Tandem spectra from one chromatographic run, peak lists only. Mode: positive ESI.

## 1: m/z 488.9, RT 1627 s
{"peak_list": [[65.7, 60], [81.5, 38], [81.6, 40], [83.5, 41], [91.5, 86], [101.5, 43], [109.3, 46], [109.4, 34], [122.3, 40], [122.3, 32], [149.0, 41], [150.1, 63], [158.9, 30], [165.1, 128], [182.0, 41], [193.9, 296], [194.9, 27], [194.9, 32], [195.9, 34], [203.9, 46], [207.9, 41], [209.9, 56], [215.9, 42], [217.9, 34], [223.9, 58], [226.7, 27], [237.8, 24], [272.9, 34], [290.9, 41], [305.0, 29], [315.0, 49], [350.3, 33], [353.1, 26], [458.3, 25], [488.9, 38], [488.9, 999]]}

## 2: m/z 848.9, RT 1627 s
{"peak_list": [[91.5, 999], [92.5, 61], [157.0, 72], [158.9, 54], [174.0, 41], [174.8, 54], [213.9, 43], [226.7, 880], [226.7, 36], [227.7, 43], [228.7, 30], [261.9, 36], [292.7, 56], [294.8, 235], [307.0, 27], [319.2, 31], [331.2, 41], [347.2, 32], [363.1, 262], [365.1, 43], [387.6, 27], [388.6, 41], [389.6, 44], [419.9, 35], [431.7, 213], [431.7, 54], [468.6, 53], [501.6, 40], [509.3, 31], [569.8, 80], [685.9, 27], [706.4, 27], [711.2, 28], [848.8, 49], [848.8, 30], [849.0, 39]]}

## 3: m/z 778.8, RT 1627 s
{"peak_list": [[91.5, 751], [130.2, 51], [147.2, 40], [158.9, 107], [164.9, 30], [172.0, 51], [178.9, 41], [180.9, 34], [184.0, 68], [189.0, 49], [190.0, 33], [197.9, 29], [201.0, 40], [210.9, 47], [226.7, 48], [226.7, 999], [227.7, 73], [292.7, 44], [328.2, 36], [337.3, 34], [339.2, 34], [348.3, 29], [349.1, 33], [363.1, 185], [431.7, 89], [432.7, 40], [441.0, 36], [442.2, 54], [597.9, 31], [714.3, 31], [766.4, 40], [776.4, 38], [776.6, 50], [776.9, 68], [778.6, 46], [778.7, 55]]}

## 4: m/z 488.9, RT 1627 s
{"peak_list": [[57.8, 74], [81.6, 187], [91.5, 71], [94.5, 37], [109.4, 49], [123.3, 52], [134.2, 51], [144.2, 35], [150.1, 35], [165.1, 116], [176.0, 31], [184.0, 54], [190.9, 32], [193.9, 124], [194.9, 35], [194.9, 37], [197.9, 29], [207.9, 32], [209.9, 48], [214.9, 33], [216.7, 106], [232.0, 37], [239.4, 47], [241.9, 62], [261.9, 48], [273.9, 40], [280.0, 41], [282.8, 39], [350.3, 40], [351.3, 35], [352.2, 72], [360.4, 40], [375.5, 33], [488.9, 55], [488.9, 999], [489.0, 60]]}

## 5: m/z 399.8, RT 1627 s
{"peak_list": [[81.6, 241], [82.1, 22], [94.5, 49], [108.4, 41], [109.4, 52], [122.3, 140], [130.2, 28], [136.2, 65], [150.1, 33], [157.0, 33], [182.0, 88], [193.9, 85], [198.0, 49], [230.8, 36], [236.9, 44], [247.8, 36], [331.1, 44], [333.2, 39], [343.2, 39], [354.3, 25], [355.2, 35], [355.3, 30], [370.1, 43], [371.2, 28], [399.7, 41], [399.8, 999]]}

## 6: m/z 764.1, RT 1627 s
{"peak_list": [[57.8, 51], [57.8, 64], [70.7, 189], [71.7, 67], [91.5, 67], [95.5, 52], [98.5, 421], [109.4, 46], [112.4, 178], [120.3, 50], [124.3, 83], [131.2, 46], [135.2, 54], [147.1, 55], [159.0, 56], [159.0, 48], [175.0, 102], [185.5, 52], [220.0, 42], [226.7, 194], [232.8, 60], [238.9, 44], [256.0, 47], [363.1, 42], [368.4, 43], [377.5, 55], [504.2, 42], [623.4, 46], [731.1, 50], [739.7, 58], [762.0, 44], [762.2, 95], [764.0, 54], [764.1, 999], [764.2, 42], [764.2, 114]]}

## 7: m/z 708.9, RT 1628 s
{"peak_list": [[67.7, 30], [89.6, 34], [91.5, 858], [120.3, 37], [148.2, 57], [157.0, 39], [158.9, 122], [161.0, 43], [162.0, 32], [185.0, 35], [190.9, 30], [196.9, 28], [226.7, 30], [226.7, 999], [270.0, 39], [278.0, 27], [278.9, 27], [284.8, 44], [292.7, 42], [294.8, 122], [340.3, 49], [344.1, 38], [351.4, 32], [355.2, 30], [363.1, 119], [378.6, 31], [391.7, 41], [431.7, 82], [439.2, 29], [467.7, 31], [500.6, 27], [579.6, 47], [666.5, 30], [706.6, 108], [708.6, 33], [708.7, 142]]}

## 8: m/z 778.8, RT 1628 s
{"peak_list": [[58.8, 55], [91.5, 707], [98.5, 37], [100.2, 32], [106.4, 42], [133.1, 42], [158.1, 33], [158.9, 163], [162.0, 32], [165.1, 46], [174.0, 36], [178.9, 56], [179.9, 46], [183.1, 41], [198.9, 41], [205.0, 49], [225.9, 32], [226.7, 999], [227.7, 40], [240.9, 35], [254.8, 37], [292.9, 37], [294.8, 122], [338.3, 36], [363.1, 260], [397.8, 40], [431.7, 147], [432.7, 56], [570.2, 31], [591.8, 36], [762.0, 36], [776.4, 109], [776.6, 127], [778.6, 35], [778.7, 168], [778.9, 35]]}

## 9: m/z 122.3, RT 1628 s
{"peak_list": [[51.8, 24], [53.8, 42], [54.8, 34], [77.6, 58], [79.6, 67], [80.6, 22], [81.6, 33], [92.5, 32], [93.5, 31], [104.4, 32], [105.4, 22], [106.4, 128], [107.4, 58], [108.4, 57], [122.3, 999]]}

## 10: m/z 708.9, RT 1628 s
{"peak_list": [[73.7, 29], [91.5, 546], [92.5, 27], [104.4, 31], [130.2, 39], [133.1, 34], [159.0, 34], [170.0, 27], [177.0, 32], [184.9, 28], [189.9, 28], [190.0, 25], [193.9, 25], [196.0, 30], [207.9, 43], [226.7, 999], [228.7, 25], [228.8, 29], [262.8, 26], [292.7, 42], [296.9, 31], [298.1, 27], [299.1, 25], [357.3, 27], [363.1, 97], [431.7, 37], [457.5, 25], [508.3, 24], [579.6, 27], [663.5, 26], [706.5, 36], [706.5, 44], [706.6, 109], [708.6, 38], [708.6, 28], [708.7, 95]]}

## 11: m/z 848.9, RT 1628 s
{"peak_list": [[83.6, 26], [91.5, 999], [93.4, 33], [148.2, 22], [159.0, 283], [163.0, 36], [174.0, 58], [176.0, 22], [184.8, 23], [193.9, 37], [226.7, 761], [227.7, 30], [294.8, 24], [296.8, 26], [349.2, 30], [363.1, 221], [364.1, 31], [386.5, 23], [387.5, 25], [388.6, 25], [411.9, 24], [431.7, 103], [500.6, 45], [509.3, 30], [569.8, 41], [569.9, 33], [570.8, 28], [708.9, 30], [748.7, 37], [800.5, 34], [846.8, 26], [846.9, 31], [848.6, 43], [848.9, 62], [848.9, 24], [849.2, 28]]}

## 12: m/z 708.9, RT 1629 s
{"peak_list": [[69.7, 28], [91.5, 718], [130.2, 26], [159.0, 206], [171.0, 38], [178.0, 44], [184.0, 55], [189.0, 36], [196.9, 30], [211.9, 27], [224.7, 49], [226.7, 999], [226.7, 28], [256.9, 39], [268.9, 37], [280.0, 33], [280.8, 25], [292.7, 26], [294.8, 68], [294.8, 26], [321.9, 33], [339.2, 40], [363.1, 132], [365.2, 44], [401.8, 27], [431.7, 36], [431.9, 25], [465.6, 42], [508.3, 38], [561.2, 27], [640.8, 36], [677.9, 37], [706.6, 68], [707.1, 26], [708.6, 57], [708.7, 86]]}

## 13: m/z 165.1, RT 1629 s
{"peak_list": [[83.6, 81], [93.5, 92], [107.4, 171], [120.3, 88], [123.3, 79], [124.3, 999], [130.1, 39], [138.2, 99], [148.1, 83], [165.1, 49]]}

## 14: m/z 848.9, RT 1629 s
{"peak_list": [[91.5, 999], [93.4, 50], [94.5, 48], [129.1, 53], [139.2, 39], [157.0, 54], [159.0, 140], [160.0, 56], [162.0, 50], [173.0, 50], [174.0, 72], [191.9, 54], [226.7, 842], [232.0, 38], [251.9, 63], [292.7, 53], [294.8, 48], [338.2, 36], [363.1, 433], [365.1, 35], [377.5, 45], [384.6, 44], [387.5, 70], [388.6, 44], [392.2, 50], [431.7, 211], [432.7, 39], [434.1, 44], [498.2, 50], [500.6, 107], [541.3, 38], [846.6, 32], [846.6, 39], [846.8, 62], [848.8, 49], [848.9, 49]]}

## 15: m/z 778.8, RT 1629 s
{"peak_list": [[85.6, 41], [91.5, 495], [98.5, 46], [115.3, 29], [119.2, 29], [129.1, 48], [133.1, 31], [146.2, 52], [148.2, 46], [156.9, 98], [158.9, 222], [164.9, 31], [174.0, 28], [178.9, 112], [179.9, 48], [189.9, 28], [196.8, 70], [226.7, 999], [227.7, 76], [294.8, 62], [295.8, 36], [307.0, 30], [363.1, 266], [431.7, 91], [431.9, 37], [465.6, 29], [639.2, 30], [685.9, 33], [721.7, 30], [745.0, 34], [776.4, 35], [776.6, 47], [776.9, 76], [778.4, 31], [778.6, 30], [778.7, 81]]}

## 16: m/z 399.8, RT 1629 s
{"peak_list": [[59.8, 93], [69.7, 71], [81.6, 207], [81.6, 52], [86.5, 38], [91.5, 64], [94.5, 57], [95.5, 44], [118.3, 64], [123.3, 52], [171.2, 25], [173.0, 28], [193.9, 74], [193.9, 154], [195.0, 27], [196.8, 30], [198.9, 31], [209.9, 47], [222.9, 47], [239.9, 44], [271.0, 33], [328.3, 42], [355.3, 44], [370.1, 58], [370.6, 49], [399.7, 72], [399.7, 47], [399.8, 999]]}

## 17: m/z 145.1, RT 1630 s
{"peak_list": [[63.7, 661], [104.3, 133], [122.2, 239], [132.1, 999]]}

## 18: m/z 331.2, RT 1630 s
{"peak_list": [[59.8, 109], [91.5, 53], [91.5, 49], [99.4, 47], [99.5, 89], [109.4, 80], [115.3, 82], [134.2, 78], [139.2, 53], [156.1, 76], [158.1, 140], [171.0, 96], [172.0, 67], [183.0, 116], [185.9, 47], [193.9, 87], [194.9, 100], [209.9, 71], [210.8, 31], [257.9, 82], [258.9, 80], [272.9, 65], [284.9, 38], [285.0, 45], [299.0, 171], [301.0, 58], [302.0, 62], [316.1, 42], [331.2, 999]]}

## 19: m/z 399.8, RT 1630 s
{"peak_list": [[73.7, 85], [81.6, 332], [91.5, 87], [94.5, 101], [101.5, 59], [102.5, 70], [122.3, 105], [136.2, 39], [137.2, 87], [186.0, 50], [188.9, 81], [188.9, 59], [192.9, 96], [193.9, 221], [226.7, 50], [230.9, 79], [245.9, 55], [291.0, 50], [325.1, 77], [331.2, 37], [399.5, 35], [399.8, 85], [399.8, 999]]}

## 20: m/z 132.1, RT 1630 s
{"peak_list": [[59.8, 159], [60.8, 47], [63.7, 999], [65.6, 629], [76.6, 22], [83.5, 21], [105.4, 27]]}

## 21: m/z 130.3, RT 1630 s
{"peak_list": [[46.9, 286], [58.8, 107], [59.8, 238], [60.8, 162], [60.8, 96], [61.8, 94], [63.7, 178], [72.7, 82], [83.6, 91], [84.6, 89], [86.6, 158], [87.6, 91], [88.6, 611], [89.6, 64], [130.2, 87], [130.3, 48], [130.3, 999]]}

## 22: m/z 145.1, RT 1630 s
{"peak_list": [[63.7, 999], [91.4, 22], [104.3, 91], [122.2, 225], [132.1, 680]]}

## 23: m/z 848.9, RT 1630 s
{"peak_list": [[91.5, 778], [134.2, 75], [135.1, 65], [142.1, 75], [156.9, 116], [158.0, 49], [159.0, 563], [164.9, 52], [174.0, 43], [212.9, 64], [224.7, 47], [226.7, 999], [237.9, 69], [292.7, 54], [294.8, 208], [296.8, 67], [329.1, 73], [334.1, 37], [363.1, 181], [387.5, 92], [431.7, 157], [440.2, 51], [552.9, 43], [564.0, 34], [571.2, 32], [573.0, 37], [608.2, 56], [639.2, 73], [639.9, 65], [666.3, 32], [709.9, 36], [746.7, 45], [750.6, 41], [846.7, 47], [848.6, 86], [848.9, 65]]}

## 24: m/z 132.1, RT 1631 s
{"peak_list": [[56.8, 32], [57.8, 46], [58.8, 26], [59.8, 117], [60.8, 52], [63.7, 999], [65.6, 611], [65.7, 26], [73.7, 20], [77.6, 36], [84.6, 34], [89.5, 29], [91.4, 23], [103.4, 22], [118.3, 22]]}

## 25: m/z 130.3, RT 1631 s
{"peak_list": [[46.9, 285], [59.8, 302], [60.8, 95], [83.6, 55], [84.6, 51], [86.6, 101], [88.6, 695], [104.4, 59], [130.3, 999]]}

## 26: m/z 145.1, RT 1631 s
{"peak_list": [[63.7, 999], [104.3, 136], [122.2, 254], [132.1, 929]]}

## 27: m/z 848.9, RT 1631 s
{"peak_list": [[91.5, 999], [108.4, 64], [149.1, 45], [158.9, 124], [160.9, 31], [167.1, 38], [174.9, 47], [178.9, 54], [180.9, 58], [192.8, 49], [226.7, 904], [228.2, 33], [266.8, 26], [292.7, 29], [294.8, 105], [296.8, 58], [301.0, 32], [313.1, 32], [347.3, 36], [358.4, 52], [363.1, 454], [364.1, 54], [365.1, 41], [365.4, 35], [431.7, 28], [431.7, 223], [431.7, 25], [473.7, 39], [563.2, 51], [606.6, 29], [637.8, 28], [818.8, 33], [835.3, 28], [846.8, 44], [848.6, 44], [848.9, 49]]}

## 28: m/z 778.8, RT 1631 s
{"peak_list": [[57.8, 76], [70.7, 50], [91.5, 999], [112.4, 49], [119.3, 43], [130.2, 66], [157.0, 32], [158.9, 139], [174.0, 32], [178.9, 68], [179.9, 85], [181.9, 39], [182.9, 34], [196.8, 50], [224.7, 47], [226.7, 923], [228.7, 87], [249.8, 35], [281.7, 39], [294.8, 45], [297.9, 92], [326.1, 47], [361.1, 42], [363.1, 222], [398.8, 41], [431.7, 244], [442.2, 43], [637.8, 32], [648.1, 43], [649.1, 38], [685.2, 53], [735.2, 41], [776.4, 32], [776.6, 106], [776.9, 43], [778.6, 61]]}

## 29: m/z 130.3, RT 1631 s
{"peak_list": [[46.9, 93], [53.8, 108], [59.8, 366], [60.8, 226], [60.8, 63], [83.6, 59], [84.6, 32], [84.6, 122], [86.5, 90], [88.6, 122], [88.6, 999], [89.6, 86], [130.3, 967], [130.4, 50], [130.4, 41]]}

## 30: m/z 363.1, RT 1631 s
{"peak_list": [[91.5, 999], [159.0, 330], [160.0, 21], [226.7, 123], [363.4, 29]]}

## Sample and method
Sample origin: Pseudomonas aeruginosa
Mass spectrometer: timsTOF Pro
Sample: time: grown to OD600 about 2; method: reversed-phase C18 LC-MS, ESI positive, timsTOF Pro; medium: LB medium; strain: isolate MHH16050; extract: methanol; material: bacterial cell pellet
Dataset: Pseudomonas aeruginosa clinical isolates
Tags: Pseudomonas aeruginosa
